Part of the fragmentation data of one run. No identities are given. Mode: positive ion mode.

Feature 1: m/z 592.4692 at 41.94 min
mass/charge | Relative
167.9262 | 7
505.3656 | 5
507.0767 | 7
515.4044 | 6
531.3230 | 100
532.3798 | 26
533.4995 | 9
534.5789 | 3
548.3088 | 4
549.4740 | 4
556.3020 | 3
574.4921 | 37
575.4329 | 18
584.2390 | 4

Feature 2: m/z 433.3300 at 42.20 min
mass/charge | Relative
85.0152 | 52
99.0468 | 24
127.0294 | 83
141.0237 | 86
148.9875 | 9
275.1012 | 83
289.1047 | 100
293.1555 | 38
307.1776 | 38
415.3975 | 4

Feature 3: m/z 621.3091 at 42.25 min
mass/charge | Relative
147.1168 | 3
159.0803 | 7
193.0418 | 6
205.0425 | 3
213.1640 | 9
215.1432 | 23
223.0520 | 26
241.0629 | 3
241.1961 | 4
243.1745 | 6
271.2059 | 40
279.1142 | 39
281.1315 | 3
297.1248 | 3
335.1772 | 25
377.0925 | 3
397.0600 | 5
433.1543 | 26
453.1222 | 35
509.1850 | 80
565.2458 | 7
621.3068 | 100

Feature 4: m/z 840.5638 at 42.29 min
mass/charge | Relative
184.1459 | 3
437.2137 | 6
438.3007 | 8
463.4779 | 4
485.2603 | 10
491.4571 | 3
510.1073 | 6
537.2426 | 4
633.7496 | 8
641.7222 | 6
655.6088 | 100
742.7131 | 6
751.7526 | 3
753.5831 | 6
755.7406 | 7
760.6414 | 5
781.7355 | 5
782.7222 | 11
804.5595 | 4
822.7185 | 21
823.7509 | 6

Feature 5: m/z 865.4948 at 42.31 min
mass/charge | Relative
463.2203 | 51
464.2810 | 7
509.2331 | 100
510.2425 | 24
847.6943 | 6

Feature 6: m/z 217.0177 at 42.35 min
mass/charge | Relative
115.0496 | 3
147.0631 | 6
155.1006 | 35
157.0014 | 100
157.9429 | 8
161.1505 | 3
173.1029 | 50
175.1272 | 5
175.9857 | 23
198.2282 | 4
199.1010 | 52
199.8965 | 5

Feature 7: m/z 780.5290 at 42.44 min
mass/charge | Relative
184.0365 | 18
364.3860 | 20
381.2808 | 14
392.3222 | 23
496.1205 | 13
540.3079 | 14
562.3596 | 12
597.5510 | 13
639.6719 | 12
650.7053 | 16
652.3405 | 11
662.9852 | 12
669.4167 | 12
695.4913 | 18
720.4882 | 25
721.5695 | 100
722.6982 | 24
724.3588 | 18
744.6600 | 11
745.5780 | 15
762.6740 | 50
763.4739 | 15

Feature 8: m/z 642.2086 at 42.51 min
mass/charge | Relative
207.0510 | 4
222.9804 | 18
355.0670 | 49
371.0240 | 57
445.0993 | 30
556.9222 | 4
566.4154 | 3
577.2206 | 6
582.3742 | 6
592.1409 | 7
593.1400 | 100
607.4188 | 12
623.4819 | 5
624.6009 | 13
625.6167 | 13

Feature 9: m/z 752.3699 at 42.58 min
mass/charge | Relative
184.1131 | 100
380.1729 | 17
389.3416 | 13
473.4974 | 15
484.4777 | 14
611.6002 | 53
617.8462 | 15
620.0150 | 15
647.6724 | 18
654.6384 | 47
665.3593 | 25
667.0663 | 16
676.6561 | 23
693.5946 | 36
694.8453 | 23
708.5809 | 17
717.6241 | 24
721.2449 | 13
722.1477 | 14
733.8594 | 26
734.8130 | 45
735.6862 | 87

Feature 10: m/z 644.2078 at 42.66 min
mass/charge | Relative
223.0811 | 8
225.0818 | 5
257.2813 | 4
355.1415 | 13
356.2868 | 15
357.0786 | 32
371.1332 | 27
372.1598 | 14
373.0988 | 43
446.2763 | 8
447.2596 | 30
459.3987 | 6
579.3362 | 7
584.4368 | 6
593.4427 | 6
595.0773 | 100
609.0266 | 21
609.6633 | 12
625.8477 | 16
626.6522 | 21
627.6628 | 17
635.7106 | 7

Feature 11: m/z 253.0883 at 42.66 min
mass/charge | Relative
107.1273 | 8
108.9264 | 37
116.9681 | 22
132.9630 | 13
138.1274 | 11
140.0142 | 7
150.9547 | 14
168.9843 | 100
178.1599 | 19
193.0027 | 9
193.1349 | 11
195.0361 | 30
196.1698 | 82
211.0305 | 10
213.0966 | 7
229.9250 | 17
235.1678 | 14
236.1993 | 21
242.9606 | 9

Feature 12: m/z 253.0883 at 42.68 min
mass/charge | Relative
59.0408 | 41
123.0877 | 7
125.0424 | 6
138.1269 | 10
146.9878 | 5
151.1898 | 5
155.1312 | 5
165.1370 | 5
168.9715 | 6
175.1433 | 4
177.0907 | 5
179.1849 | 5
192.9829 | 57
194.9925 | 92
196.0803 | 16
207.1743 | 8
209.1943 | 6
210.9580 | 79
217.1826 | 15
225.2178 | 5
235.1334 | 100
236.2752 | 23

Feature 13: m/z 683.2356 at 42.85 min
mass/charge | Relative
184.0439 | 17
264.3252 | 41
265.3314 | 18
319.2047 | 27
364.3229 | 48
365.3256 | 58
370.6957 | 19
429.3118 | 33
502.6749 | 23
520.7372 | 27
551.5051 | 20
555.3620 | 17
621.2890 | 17
622.6036 | 15
623.5978 | 39
628.9446 | 26
647.1998 | 22
652.5854 | 16
664.8503 | 56
665.5662 | 100
666.6531 | 26
667.9516 | 21

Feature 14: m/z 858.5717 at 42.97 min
mass/charge | Relative
183.9569 | 36
478.4674 | 11
503.3165 | 59
534.4568 | 9
574.4652 | 12
604.6981 | 9
659.7224 | 46
673.7740 | 94
686.9096 | 9
717.7308 | 12
740.9068 | 9
745.7335 | 12
771.6849 | 100
772.7488 | 13
798.7347 | 23
799.7843 | 37
815.1033 | 11
824.7321 | 9
836.7965 | 18
840.0073 | 23
840.7822 | 41
841.6496 | 18

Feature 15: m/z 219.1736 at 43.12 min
mass/charge | Relative
89.0692 | 4
97.0359 | 5
121.1335 | 13
123.0206 | 21
135.1450 | 27
141.0311 | 6
145.0285 | 10
149.1270 | 21
157.9489 | 4
159.0837 | 51
161.0727 | 18
162.0557 | 18
163.1033 | 100
175.0010 | 7
176.0099 | 9
177.1119 | 46
178.0992 | 31
191.1972 | 5
196.0726 | 10
201.1825 | 70
202.0513 | 13
203.1476 | 30

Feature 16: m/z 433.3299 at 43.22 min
mass/charge | Relative
85.0343 | 41
99.0273 | 19
127.0202 | 65
141.0436 | 73
148.9222 | 17
275.0391 | 100
289.0479 | 99
293.1221 | 28
307.1494 | 30
415.4216 | 4

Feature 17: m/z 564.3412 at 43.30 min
mass/charge | Relative
219.1200 | 11
260.1530 | 13
346.2155 | 100
546.5322 | 6
547.4089 | 12

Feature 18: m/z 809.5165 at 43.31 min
mass/charge | Relative
114.0667 | 3
125.0421 | 3
145.9558 | 4
146.9812 | 5
184.0733 | 100
185.0771 | 11
212.0135 | 4
247.1680 | 4
358.7961 | 4
409.9361 | 5
519.3201 | 4
561.9020 | 4
563.1882 | 4
600.4042 | 4
621.3995 | 5
630.3669 | 4
757.1643 | 4

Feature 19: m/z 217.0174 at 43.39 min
mass/charge | Relative
111.0801 | 6
115.1201 | 7
155.0838 | 58
156.9904 | 100
157.9186 | 4
161.1277 | 10
173.0042 | 59
175.1867 | 17
176.0417 | 25
189.2419 | 3
199.0640 | 71

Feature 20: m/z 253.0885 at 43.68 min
mass/charge | Relative
59.0540 | 31
99.0486 | 4
109.0436 | 5
111.0973 | 4
137.0105 | 5
138.1528 | 12
151.0666 | 7
165.1638 | 4
169.0312 | 4
177.0208 | 5
178.2066 | 4
179.0695 | 4
183.1573 | 7
193.0226 | 47
194.9939 | 86
196.1798 | 29
197.1801 | 5
207.2298 | 17
211.1094 | 69
217.2194 | 21
235.1682 | 100
236.2257 | 11

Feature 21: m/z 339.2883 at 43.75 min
mass/charge | Relative
80.9954 | 16
83.0219 | 8
95.0512 | 26
97.1095 | 14
109.1494 | 17
111.0874 | 9
121.0601 | 24
123.0664 | 9
135.0076 | 30
137.0938 | 8
149.0933 | 18
151.0681 | 9
153.1459 | 10
163.1494 | 12
177.2189 | 18
207.0447 | 11
247.2059 | 54
265.2664 | 100
279.2131 | 8
303.3275 | 11
321.3139 | 78
322.3855 | 24

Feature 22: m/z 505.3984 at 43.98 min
mass/charge | Relative
365.2386 | 4
377.4519 | 5
386.9792 | 5
393.3347 | 7
407.3846 | 13
411.4888 | 4
417.3618 | 12
419.5104 | 7
420.7489 | 12
434.3363 | 5
441.4512 | 4
445.4833 | 18
447.1547 | 10
459.4890 | 7
461.9742 | 4
463.1777 | 7
478.4881 | 4
487.4488 | 100
488.3663 | 35
491.8279 | 4
496.9333 | 20
497.7575 | 7

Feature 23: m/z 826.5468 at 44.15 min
mass/charge | Relative
124.0364 | 5
184.0735 | 100
185.0949 | 5
211.2353 | 5
222.0136 | 51
278.7247 | 5
282.8223 | 5
283.7355 | 5
325.2257 | 5
341.3065 | 9
393.9857 | 5
458.9458 | 5
461.3269 | 5
478.1179 | 5
491.7937 | 5
501.0970 | 5
563.6778 | 5
605.5541 | 21
623.8012 | 6
627.5303 | 24
633.4442 | 5
746.1611 | 5

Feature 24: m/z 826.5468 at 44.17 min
mass/charge | Relative
184.0239 | 4
222.1011 | 5
546.4481 | 3
619.6869 | 3
627.5756 | 100
641.6552 | 7
725.5900 | 16
752.5771 | 3
766.3383 | 3
767.5259 | 9
768.7765 | 4
808.5226 | 17
809.4080 | 4

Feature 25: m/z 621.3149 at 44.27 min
mass/charge | Relative
193.0414 | 5
199.1689 | 9
213.1643 | 6
215.1435 | 17
223.0522 | 22
225.0678 | 52
227.2007 | 17
229.0990 | 33
239.0835 | 45
255.2315 | 8
271.2059 | 32
279.1145 | 26
281.1304 | 12
285.1613 | 6
295.1453 | 5
335.1772 | 21
337.1930 | 29
351.2086 | 6
415.1802 | 100
433.1546 | 20
453.1230 | 22
509.1852 | 56

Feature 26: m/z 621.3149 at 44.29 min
mass/charge | Relative
161.0387 | 5
173.0584 | 4
215.1232 | 3
225.0027 | 16
227.1360 | 5
229.0408 | 9
239.0020 | 16
241.1447 | 6
271.1980 | 11
279.0859 | 5
281.0508 | 5
295.0923 | 4
335.1937 | 17
337.1893 | 14
351.1919 | 3
415.2069 | 90
416.2189 | 9
433.1792 | 8
509.2330 | 33
565.2632 | 100
565.9784 | 4
603.5738 | 7

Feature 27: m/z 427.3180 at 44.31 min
mass/charge | Relative
111.0039 | 5
128.9996 | 12
185.1632 | 11
203.1009 | 5
217.1332 | 5
221.1810 | 4
269.1702 | 85
287.2087 | 29
295.1864 | 9
297.2788 | 9
315.2526 | 25
323.1697 | 5
324.7679 | 6
331.3733 | 4
339.1891 | 5
353.2303 | 8
355.3177 | 8
367.2381 | 13
369.2717 | 9
385.2447 | 11
409.3827 | 100
410.3855 | 11

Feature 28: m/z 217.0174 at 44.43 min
mass/charge | Relative
111.0924 | 5
114.0948 | 11
115.0439 | 10
133.0798 | 3
147.1209 | 4
149.0974 | 3
155.0690 | 46
157.1035 | 100
157.9260 | 10
159.0754 | 3
161.0552 | 6
173.0622 | 66
175.0332 | 9
175.9662 | 28
199.0659 | 63

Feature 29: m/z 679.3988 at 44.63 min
mass/charge | Relative
124.9988 | 5
184.0733 | 100
185.0768 | 34
186.0777 | 32
187.0807 | 7
209.9326 | 3
220.1065 | 3
267.0339 | 3
348.7668 | 3
487.0094 | 5
537.1335 | 10
581.8820 | 4
621.3472 | 68

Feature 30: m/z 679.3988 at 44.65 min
mass/charge | Relative
184.0684 | 19
185.9604 | 4
340.2883 | 7
537.2419 | 11
621.3836 | 100
660.7916 | 3
661.7336 | 12
662.5194 | 13

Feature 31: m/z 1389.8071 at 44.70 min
mass/charge | Relative
697.5934 | 46
817.6161 | 28
818.6747 | 29
860.6478 | 51
869.8500 | 29
878.8474 | 38
881.7582 | 23
901.5933 | 25
903.5658 | 72
953.7341 | 28
1059.5791 | 40
1117.7166 | 39
1173.8152 | 48
1210.2827 | 23
1302.5352 | 40
1318.0536 | 37
1329.6606 | 32
1330.3253 | 29
1335.5432 | 42
1355.0717 | 23
1371.7860 | 100
1372.4552 | 46

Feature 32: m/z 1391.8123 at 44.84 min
mass/charge | Relative
366.9394 | 37
497.2152 | 27
512.3288 | 19
528.2781 | 29
616.9321 | 18
679.2772 | 19
867.7842 | 19
1007.9169 | 28
1083.5262 | 25
1134.3805 | 28
1230.0300 | 38
1245.9310 | 37
1249.7883 | 30
1254.9851 | 19
1297.5186 | 26
1314.5577 | 33
1322.0070 | 15
1333.0404 | 21
1348.8864 | 17
1356.3179 | 18
1372.7582 | 50
1373.9373 | 100

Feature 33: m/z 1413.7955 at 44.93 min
mass/charge | Relative
696.3124 | 1
1266.8495 | 4
1267.8362 | 3
1413.7949 | 100

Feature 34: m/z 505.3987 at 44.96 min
mass/charge | Relative
249.1453 | 5
293.2611 | 6
353.6897 | 7
361.1429 | 5
391.3718 | 6
407.4167 | 13
411.2118 | 5
414.1757 | 5
422.9728 | 5
428.4604 | 10
441.0988 | 5
443.5117 | 9
445.3127 | 27
447.4058 | 19
449.4344 | 14
463.5110 | 10
469.5651 | 12
486.8622 | 17
487.5193 | 100
488.3828 | 34
489.3417 | 8
496.9429 | 33

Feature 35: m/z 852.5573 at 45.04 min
mass/charge | Relative
184.0620 | 100
286.9814 | 7
406.4557 | 6
528.5714 | 5
550.6517 | 5
578.5812 | 8
579.8066 | 5
581.6157 | 5
634.4991 | 13
653.6760 | 48
754.6610 | 5
765.6226 | 50
766.5466 | 6
792.6052 | 17
793.8108 | 25
807.9081 | 8
808.7102 | 6
809.5406 | 13
814.5191 | 6
816.8461 | 7
821.2346 | 6
834.7378 | 53

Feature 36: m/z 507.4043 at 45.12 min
mass/charge | Relative
225.1418 | 20
253.0813 | 31
280.1424 | 15
329.3581 | 18
363.2506 | 17
378.3575 | 15
387.3169 | 20
409.2304 | 71
417.4634 | 20
419.4045 | 22
423.3391 | 15
425.3524 | 21
445.4225 | 44
447.4203 | 52
448.6687 | 19
449.8722 | 91
451.4811 | 19
461.5356 | 32
471.5562 | 63
472.4839 | 23
488.6549 | 30
490.5130 | 100

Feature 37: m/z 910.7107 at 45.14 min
mass/charge | Relative
579.4890 | 24
627.5594 | 30
649.6995 | 39
650.6610 | 100
651.8485 | 29
652.4762 | 32
774.6609 | 25
809.8259 | 35
820.7338 | 31
824.4475 | 31
834.6984 | 34
850.7870 | 46
851.6710 | 34
852.9406 | 23
853.5938 | 33
855.0269 | 25
867.7503 | 27
874.9109 | 33
880.4543 | 46
892.6276 | 78
893.4094 | 36
894.0232 | 32

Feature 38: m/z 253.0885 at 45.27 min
mass/charge | Relative
108.9264 | 35
109.1011 | 9
116.9678 | 28
125.9331 | 8
126.9376 | 10
132.9633 | 12
138.1268 | 16
153.1019 | 9
159.9119 | 7
168.9842 | 100
178.1596 | 10
182.1203 | 8
194.1507 | 7
195.0361 | 34
196.1698 | 82
197.1191 | 8
211.0307 | 19
233.9587 | 8
235.1467 | 9
235.1676 | 10
235.2192 | 12
236.2016 | 28

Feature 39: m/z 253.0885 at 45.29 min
mass/charge | Relative
109.0427 | 6
112.9977 | 3
123.0744 | 4
137.0976 | 4
139.0481 | 3
151.1432 | 5
153.0515 | 4
165.0488 | 5
168.9402 | 7
177.0279 | 14
178.2006 | 9
179.2173 | 4
193.0439 | 43
194.9533 | 84
196.2086 | 20
207.2570 | 9
211.0308 | 66
217.1060 | 15
234.2506 | 5
235.1793 | 100
236.2631 | 13

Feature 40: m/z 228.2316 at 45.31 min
mass/charge | Relative
56.9791 | 5
88.0189 | 9
102.1051 | 4
107.1173 | 16
110.1013 | 5
111.1093 | 4
121.0205 | 13
128.0992 | 57
140.1613 | 16
142.1051 | 6
144.0910 | 4
168.0669 | 46
170.0847 | 21
175.1418 | 7
186.0919 | 15
187.0477 | 6
192.1912 | 8
197.1849 | 4
200.8596 | 7
202.1019 | 5
210.2023 | 100
211.1970 | 62

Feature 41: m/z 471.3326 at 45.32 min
mass/charge | Relative
171.0054 | 5
172.0089 | 2
189.0152 | 2
329.1723 | 20
330.1758 | 40
331.1787 | 6
471.3345 | 100

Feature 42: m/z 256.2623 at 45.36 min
mass/charge | Relative
88.1056 | 11
110.0949 | 12
127.9588 | 8
130.0860 | 6
154.0958 | 5
161.0406 | 8
163.0924 | 7
179.0918 | 19
181.0638 | 6
196.1594 | 50
197.1746 | 12
198.1991 | 12
209.2023 | 10
209.9406 | 13
214.1788 | 8
215.1833 | 7
215.9584 | 9
221.2031 | 21
222.2784 | 5
226.2031 | 7
238.2734 | 100
239.2576 | 61

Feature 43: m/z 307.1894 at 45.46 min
mass/charge | Relative
57.0684 | 3
71.0565 | 9
85.0710 | 19
98.9999 | 7
141.0269 | 20
148.9174 | 100
166.9337 | 35
289.2236 | 22

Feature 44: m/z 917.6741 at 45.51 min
mass/charge | Relative
469.4039 | 62
470.4042 | 100
471.4202 | 59

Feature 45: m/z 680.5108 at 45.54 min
mass/charge | Relative
184.0734 | 100
185.0771 | 27
186.0778 | 14

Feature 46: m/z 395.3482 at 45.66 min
mass/charge | Relative
95.1254 | 4
97.0680 | 3
109.0715 | 4
110.9677 | 3
125.0333 | 5
136.9924 | 4
138.9995 | 5
149.1163 | 4
151.0479 | 5
191.1978 | 4
233.2491 | 4
267.1376 | 4
307.2065 | 6
311.3845 | 5
333.2835 | 5
335.2719 | 14
337.2974 | 7
349.3366 | 5
353.2982 | 4
359.3908 | 18
377.2899 | 100
378.3752 | 7

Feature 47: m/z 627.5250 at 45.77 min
mass/charge | Relative
143.0879 | 4
201.1478 | 4
203.1215 | 5
269.2314 | 6
270.2152 | 7
271.2393 | 7
313.2411 | 4
314.3137 | 7
315.2708 | 5
339.2984 | 51
340.3111 | 100
341.2929 | 76
433.3618 | 4
451.0166 | 4
469.3815 | 9
540.9856 | 5
567.4125 | 4
568.6663 | 5
569.5292 | 6
585.0349 | 4
609.6026 | 20
610.4903 | 9

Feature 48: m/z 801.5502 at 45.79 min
mass/charge | Relative
184.0733 | 43
185.0771 | 3
219.1743 | 100
305.9802 | 16
306.9811 | 7

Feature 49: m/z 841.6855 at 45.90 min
mass/charge | Relative
395.2760 | 12
463.2613 | 17
469.4033 | 100
485.1657 | 23
511.2777 | 27
634.6664 | 15
656.7148 | 57
700.6511 | 29
701.6755 | 61
740.5327 | 15
741.5656 | 11
743.6113 | 11
751.4048 | 12
754.5604 | 16
756.6271 | 16
777.5346 | 12
781.7150 | 21
782.7888 | 32
783.6747 | 18
784.6176 | 11
823.7663 | 39
824.7429 | 18

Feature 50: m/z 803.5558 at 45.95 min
mass/charge | Relative
203.0550 | 7
204.0589 | 4
219.1109 | 100
220.0938 | 78
221.0622 | 18
561.0109 | 4
729.3654 | 4
730.4424 | 10
785.4244 | 10
786.4626 | 38

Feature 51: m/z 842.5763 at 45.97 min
mass/charge | Relative
195.0350 | 9
365.3845 | 10
393.2033 | 18
459.3888 | 16
463.3113 | 34
487.3046 | 18
501.7910 | 14
505.1518 | 25
657.5789 | 10
658.8162 | 24
662.7429 | 11
671.6219 | 79
700.6583 | 14
723.5942 | 100
745.7599 | 9
758.6675 | 15
783.2603 | 13
784.1879 | 33
785.3750 | 18
786.3775 | 11
825.3714 | 77
826.6598 | 11

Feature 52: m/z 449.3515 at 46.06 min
mass/charge | Relative
83.1127 | 3
85.0217 | 47
86.0651 | 19
87.0002 | 3
99.0115 | 32
141.0640 | 100
142.0608 | 88
143.0954 | 19
148.9948 | 7
149.9686 | 7
289.2320 | 39
290.1835 | 94
291.1333 | 95
307.1872 | 13
308.1947 | 37
309.1910 | 52
391.4218 | 5
393.2819 | 4
430.4535 | 4
431.3922 | 19

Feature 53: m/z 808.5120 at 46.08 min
mass/charge | Relative
152.0069 | 98
153.0109 | 8
219.1747 | 65
220.1781 | 35
221.1810 | 3
241.1567 | 51
242.1601 | 28
370.1742 | 100
371.1772 | 77
372.1799 | 11
588.3417 | 16
589.3443 | 42
590.3479 | 12
808.5144 | 56

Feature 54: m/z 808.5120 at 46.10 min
mass/charge | Relative
241.1310 | 7
242.1429 | 4
370.2378 | 45
371.2355 | 34
372.2145 | 6
588.5098 | 43
589.4669 | 100
590.4479 | 26

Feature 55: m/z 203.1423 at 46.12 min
mass/charge | Relative
91.0436 | 7
93.1148 | 3
100.9873 | 4
119.0171 | 19
121.0878 | 38
123.0380 | 20
129.1292 | 11
135.0471 | 7
142.1579 | 37
145.0554 | 24
147.1511 | 26
149.1008 | 5
150.0894 | 20
157.0752 | 26
159.1446 | 13
161.0392 | 100
161.9852 | 18
170.0551 | 11
175.0782 | 58
185.1197 | 72
192.9310 | 10
194.0419 | 9

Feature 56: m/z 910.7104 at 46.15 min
mass/charge | Relative
283.1053 | 33
285.1010 | 10
473.1834 | 9
474.2770 | 74
582.7107 | 13
626.7000 | 12
627.6931 | 9
629.4103 | 12
648.6747 | 51
649.6683 | 72
650.7334 | 100
651.6887 | 50
692.5120 | 91
693.4667 | 22
726.7144 | 10
821.9891 | 14
825.6970 | 28
826.6765 | 12
850.9905 | 27
851.8169 | 12
892.7593 | 43
893.8724 | 10

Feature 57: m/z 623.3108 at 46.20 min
mass/charge | Relative
249.2776 | 4
267.1921 | 61
322.0206 | 44
567.4380 | 6
604.3810 | 7
606.1709 | 100

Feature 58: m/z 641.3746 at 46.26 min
mass/charge | Relative
195.0365 | 27
283.2898 | 4
314.6607 | 3
341.3726 | 3
423.1188 | 3
469.3371 | 9
483.3630 | 5
495.5064 | 7
517.4472 | 100
551.4717 | 3
565.6080 | 3
581.5031 | 11
583.4893 | 9
595.9696 | 5
603.5479 | 4
623.4842 | 31
624.5121 | 40
631.8012 | 3

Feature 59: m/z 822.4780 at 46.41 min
mass/charge | Relative
184.0405 | 8
386.2153 | 9
459.3427 | 33
460.3230 | 20
483.3149 | 34
484.3051 | 38
525.3214 | 5
586.4934 | 5
604.4611 | 81
623.5273 | 100
637.6313 | 8
694.6497 | 5
724.7227 | 27
760.6511 | 4
762.7575 | 8
763.6375 | 28
764.6230 | 7
779.6718 | 5
792.3099 | 4
793.8378 | 6
804.6678 | 24
805.7723 | 7

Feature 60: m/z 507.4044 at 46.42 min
mass/charge | Relative
95.0085 | 26
190.0164 | 29
268.7970 | 34
346.8683 | 88
364.8784 | 43
387.1784 | 28
441.8008 | 25
450.8125 | 35
489.4726 | 100

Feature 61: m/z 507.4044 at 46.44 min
mass/charge | Relative
149.0488 | 3
175.0846 | 3
225.0265 | 9
313.1903 | 3
313.9294 | 4
409.3494 | 10
419.4342 | 3
447.2994 | 21
448.4318 | 9
449.8167 | 26
461.5557 | 6
463.4722 | 4
465.4926 | 3
471.5332 | 13
472.4236 | 6
479.6521 | 3
489.3634 | 100
490.3951 | 20
498.7241 | 3
499.9735 | 3

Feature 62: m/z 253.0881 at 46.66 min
mass/charge | Relative
155.0855 | 3
169.0552 | 9
176.9803 | 3
182.0343 | 3
191.1518 | 4
193.0447 | 32
195.0115 | 100
196.1716 | 20
207.1358 | 8
211.0343 | 61
217.1446 | 11
235.1954 | 89

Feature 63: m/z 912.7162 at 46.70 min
mass/charge | Relative
287.1948 | 14
622.9974 | 9
651.9756 | 15
652.6796 | 77
694.3344 | 11
713.8718 | 16
726.6436 | 29
727.5197 | 20
793.0683 | 20
793.7145 | 100
825.7246 | 69
826.6335 | 31
827.6115 | 37
828.6205 | 17
849.7935 | 15
852.9241 | 28
853.7602 | 38
869.4883 | 10
882.1036 | 11
890.4249 | 11
894.6757 | 38
895.6404 | 34

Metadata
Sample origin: Homo sapiens
Instrument: LTQ Orbitrap Velos
Method: lipidomics, positive mode
Time: 3 hours
Treatment: icMERS-CoV infection
Material: Calu-3 2B4 cells
Title: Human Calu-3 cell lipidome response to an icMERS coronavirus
